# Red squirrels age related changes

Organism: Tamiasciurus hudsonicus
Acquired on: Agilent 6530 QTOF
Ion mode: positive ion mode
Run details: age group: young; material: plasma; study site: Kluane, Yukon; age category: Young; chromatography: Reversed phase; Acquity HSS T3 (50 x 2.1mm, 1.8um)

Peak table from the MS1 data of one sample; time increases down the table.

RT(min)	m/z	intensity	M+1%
23.90	608.466	2.6e3	-
23.90	321.679	2.5e3	-
23.91	848.558	1.2e4	80
23.91	649.329	1.2e4	38
23.91	566.875	1.1e4	-
23.91	578.451	9.1e3	-
23.91	575.363	8.1e3	-
23.91	313.690	7.6e3	-
23.91	323.677	5.5e3	34
23.91	576.860	4.3e3	36
23.91	688.329	4.2e3	52
23.91	848.058	3.4e3	-
23.91	642.323	3.0e3	-
23.91	851.052	2.8e3	-
23.91	758.558	2.8e3	-
23.91	335.193	2.3e3	-
23.92	379.217	2.8e3	-
23.93	567.872	5.0e3	-
23.93	537.418	3.3e3	-
23.93	434.321	2.2e3	-
23.94	568.366	5.7e3	52
23.94	590.477	3.4e3	-
23.94	674.345	3.2e3	42
23.94	952.154	2.8e3	120
23.94	672.337	7.6e3	54
23.94	626.331	5.4e3	-
23.94	827.557	5.1e3	-
23.94	627.335	4.1e3	-
23.94	916.524	2.4e3	67
23.95	633.335	1.4e4	34
23.95	550.882	1.1e4	51
23.95	615.362	1.0e4	38
23.95	314.683	9.7e3	40
23.95	560.369	4.9e3	62
23.95	305.695	4.6e3	40
23.95	315.680	4.5e3	45
23.95	386.120	3.4e3	34
23.95	762.520	2.3e3	-
23.95	623.316	2.1e3	-
23.95	950.142	2.1e3	77
23.96	752.525	6.9e3	46
23.96	940.153	5.9e3	122
23.96	562.451	3.8e3	54
23.96	700.570	3.2e3	-
23.96	611.351	2.4e3	63
23.96	948.148	2.3e3	125
23.97	674.955	7.8e3	91
23.97	750.562	2.7e3	60
23.98	764.528	4.8e3	56
23.98	682.949	4.3e3	87
23.98	684.943	2.6e3	-
23.98	807.549	2.4e3	-
23.99	715.575	8.2e3	50
23.99	500.315	3.5e3	-
23.99	737.558	3.2e3	-
23.99	337.166	2.9e3	-
23.99	808.545	2.6e3	-
23.99	723.554	2.2e3	-
23.99	826.546	1.2e4	56
23.99	418.741	8.2e3	53
23.99	799.530	6.1e3	100
23.99	502.332	4.9e3	-
23.99	613.251	3.8e3	53
23.99	417.742	3.7e3	49
23.99	809.013	2.8e3	63
23.99	874.457	2.2e3	-
24.00	615.264	6.5e3	35
24.00	870.524	6.4e3	52
24.00	738.515	5.5e3	46
24.00	864.509	4.6e3	56
24.00	419.742	4.4e3	55
24.00	871.519	3.8e3	-
24.00	921.483	3.4e3	85
24.00	664.529	2.9e3	-
24.00	809.525	2.8e3	-
24.01	860.497	8.4e3	56
24.01	882.484	4.3e3	60
24.01	872.480	2.9e3	58
24.01	421.756	2.7e3	67
24.01	144.970	2.7e3	-
24.02	174.958	8.2e3	-
24.02	133.930	4.2e3	-
24.03	849.690	5.0e3	58
24.03	176.953	4.3e3	-
24.03	135.926	3.1e3	-
24.03	899.712	2.7e3	65
24.03	724.530	2.5e3	-
24.03	877.719	2.4e3	74
24.04	122.977	3.2e3	-
24.04	185.109	2.9e3	-
24.04	146.956	2.2e3	-
24.04	810.564	8.8e3	57
24.04	589.247	5.9e3	43
24.04	846.522	3.4e3	-
24.04	713.557	3.1e3	-
24.04	446.762	2.9e3	-
24.04	791.029	2.7e3	-
24.04	840.515	2.4e3	55
24.04	837.500	2.2e3	82
24.05	832.548	6.7e3	56
24.05	476.315	4.7e3	29
24.05	691.572	4.4e3	44
24.05	785.531	2.8e3	-
24.05	714.551	2.5e3	-
24.05	764.043	2.5e3	-
24.06	793.547	6.6e3	62
24.06	761.032	4.1e3	60
24.06	752.041	4.0e3	120
24.06	800.519	3.8e3	-
24.06	815.533	2.2e3	-
24.06	770.025	2.1e3	-
24.07	399.763	6.1e3	53
24.07	749.036	5.3e3	107
24.07	759.549	3.9e3	-
24.07	758.025	3.4e3	-
24.07	844.504	3.3e3	73
24.07	724.548	3.3e3	-
24.07	759.031	3.0e3	49
24.07	741.535	2.9e3	-
24.07	373.262	2.3e3	-
24.08	401.764	1.2e4	29
24.08	776.578	9.8e3	54
24.08	379.253	5.9e3	49
24.08	757.035	4.3e3	-
24.08	729.035	2.9e3	-
24.09	731.034	4.9e3	-
24.09	730.030	2.5e3	-
24.09	184.071	3.1e3	-
24.10	728.031	5.0e3	-
24.10	392.763	3.4e3	54
24.10	184.074	2.6e3	-
24.11	381.251	9.5e3	44
24.11	402.264	5.8e3	-
24.11	397.263	5.2e3	-
24.11	787.041	2.8e3	-
24.11	482.034	2.7e3	95
24.12	787.529	7.0e3	-
24.12	434.761	6.2e3	54
24.12	786.041	4.9e3	116
24.12	795.520	3.5e3	61
24.12	789.043	2.4e3	-
24.13	755.031	2.1e3	94
24.14	774.043	9.3e3	102
24.14	777.049	4.9e3	119
24.14	783.030	4.6e3	77
24.14	403.755	4.4e3	49
24.14	910.507	2.8e3	52
24.14	639.263	2.5e3	51
24.14	816.031	2.4e3	-
24.14	144.964	2.2e3	-
24.15	431.749	8.9e3	52
24.15	908.493	4.3e3	-
24.15	432.745	4.2e3	47
24.15	890.522	4.0e3	54
24.15	886.511	3.9e3	62
24.15	526.329	3.8e3	36
24.15	947.496	3.1e3	65
24.15	847.527	3.0e3	55
24.15	909.518	2.9e3	-
24.15	782.026	2.3e3	-
24.15	859.530	2.3e3	81
24.16	825.543	1.3e4	87
24.16	361.168	6.5e3	22
24.16	835.027	5.4e3	97
24.16	430.748	4.3e3	61
24.16	432.751	4.3e3	46
24.16	707.545	2.9e3	-
24.16	809.036	2.1e3	-
24.17	764.526	1.0e4	55
24.17	816.543	5.6e3	84
24.17	391.755	5.2e3	58
24.17	804.038	4.3e3	-
24.17	794.537	3.8e3	78
24.18	813.537	9.9e3	89
24.18	800.531	6.8e3	93
24.18	810.022	3.7e3	-
24.18	815.043	2.3e3	-
24.22	797.523	8.1e3	82
24.23	811.028	6.0e3	88
24.23	810.031	3.3e3	-
24.23	714.509	2.6e3	56
24.24	801.540	1.3e4	102
24.24	419.748	1.1e4	47
24.24	406.741	8.9e3	44
24.24	337.166	7.5e3	25
24.24	776.031	5.9e3	69
24.24	285.133	5.3e3	41
24.24	796.529	3.2e3	94
24.24	335.155	3.0e3	-
24.24	793.039	2.4e3	55
24.24	791.541	9.1e3	92
24.24	762.527	6.6e3	45
24.24	407.741	4.7e3	42
24.24	419.252	4.0e3	-
24.24	384.771	3.2e3	-
24.24	405.742	2.5e3	-
24.24	778.053	2.2e3	-
24.24	781.031	2.1e3	-
24.25	384.273	6.6e3	43
24.25	420.750	4.7e3	59
